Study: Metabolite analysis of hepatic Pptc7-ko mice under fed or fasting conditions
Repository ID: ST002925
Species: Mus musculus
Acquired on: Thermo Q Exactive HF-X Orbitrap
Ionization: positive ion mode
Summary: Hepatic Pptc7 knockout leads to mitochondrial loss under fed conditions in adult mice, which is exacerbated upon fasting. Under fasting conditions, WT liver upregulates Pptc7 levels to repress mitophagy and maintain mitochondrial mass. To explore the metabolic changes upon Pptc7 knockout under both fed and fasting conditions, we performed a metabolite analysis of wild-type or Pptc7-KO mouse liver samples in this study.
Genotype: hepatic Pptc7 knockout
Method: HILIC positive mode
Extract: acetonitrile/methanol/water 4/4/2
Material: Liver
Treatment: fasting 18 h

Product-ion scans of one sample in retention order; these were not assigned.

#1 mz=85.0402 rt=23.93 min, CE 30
57.0342 2
57.0455 1
57.0535 1
67.0549 1
68.0249 1
85.0402 100

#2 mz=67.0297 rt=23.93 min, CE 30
66.9937 1
67.0298 100
67.0548 1

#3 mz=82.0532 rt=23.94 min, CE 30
52.9931 17
54.0345 55
55.0379 59
67.0297 24
68.0315 16
82.0532 100

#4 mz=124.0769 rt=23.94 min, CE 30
80.0795 11
82.0532 17
83.0564 38
83.0610 100

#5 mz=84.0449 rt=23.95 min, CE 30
53.0029 1
56.0502 32
84.0450 100

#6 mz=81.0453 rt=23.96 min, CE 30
53.0393 1
53.9982 2
54.0346 100
79.0548 5
81.0453 34

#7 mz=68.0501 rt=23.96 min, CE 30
67.0297 1
68.0267 10
68.0331 44
68.0502 100
68.0865 1

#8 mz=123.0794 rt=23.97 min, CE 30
51.4737 3
61.1321 3
82.0532 100
83.6554 3
84.8928 3
86.2307 3
93.3745 3

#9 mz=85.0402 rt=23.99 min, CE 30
56.0502 1
57.0342 2
57.0454 1
57.0536 2
57.0706 1
67.0549 1
68.0249 1
85.0402 100

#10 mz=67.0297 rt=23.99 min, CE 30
67.0298 100
67.0549 1

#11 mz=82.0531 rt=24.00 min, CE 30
53.9982 19
54.0346 39
55.0379 75
67.0297 28
82.0531 100

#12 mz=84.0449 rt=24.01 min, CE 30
53.0029 1
56.0502 35
84.0450 100

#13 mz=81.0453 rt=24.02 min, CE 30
53.0394 1
53.9981 2
54.0346 100
79.0548 4
81.0453 36

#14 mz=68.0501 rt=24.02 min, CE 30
66.0426 1
68.0502 100

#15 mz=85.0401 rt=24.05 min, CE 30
56.0502 1
57.0342 2
57.0454 1
57.0535 1
67.0548 1
68.0250 1
85.0402 100

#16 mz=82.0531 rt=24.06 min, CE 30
54.0345 41
55.0379 75
67.0297 26
82.0531 100

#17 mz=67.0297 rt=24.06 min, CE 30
65.0393 1
67.0298 100

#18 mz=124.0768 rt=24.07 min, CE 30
83.0565 58
83.0609 100
94.0643 25

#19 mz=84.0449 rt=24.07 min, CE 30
53.0029 1
56.0502 32
84.0450 100

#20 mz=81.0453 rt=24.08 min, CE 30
53.0394 1
53.9982 2
54.0346 100
79.0548 4
81.0454 32

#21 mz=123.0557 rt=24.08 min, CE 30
73.8768 1
82.0532 100
92.0035 2
96.9784 2

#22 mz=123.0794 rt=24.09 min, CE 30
67.0514 3
82.0531 100
123.0793 3

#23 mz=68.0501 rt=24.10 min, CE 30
67.0298 1
68.0268 10
68.0331 40
68.0502 100

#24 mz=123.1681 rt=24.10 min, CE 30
51.4188 2
57.0415 2
69.6003 2
81.8631 2
82.0532 100
89.1495 2
100.7547 2
101.0938 2

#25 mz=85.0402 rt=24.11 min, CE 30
57.0342 2
57.0536 1
67.0549 1
68.0250 1
85.0402 100

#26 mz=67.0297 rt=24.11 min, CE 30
67.0298 100
67.0549 1

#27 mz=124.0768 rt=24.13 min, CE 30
83.0564 54
83.0609 100
94.9543 17

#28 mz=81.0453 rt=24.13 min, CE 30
53.0393 1
53.9982 3
54.0346 100
79.0548 4
81.0453 32

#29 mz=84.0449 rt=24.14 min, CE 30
53.0029 1
56.0502 33
84.0450 100

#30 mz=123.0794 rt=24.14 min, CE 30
78.0224 2
82.0532 100
88.1059 2
123.0793 3
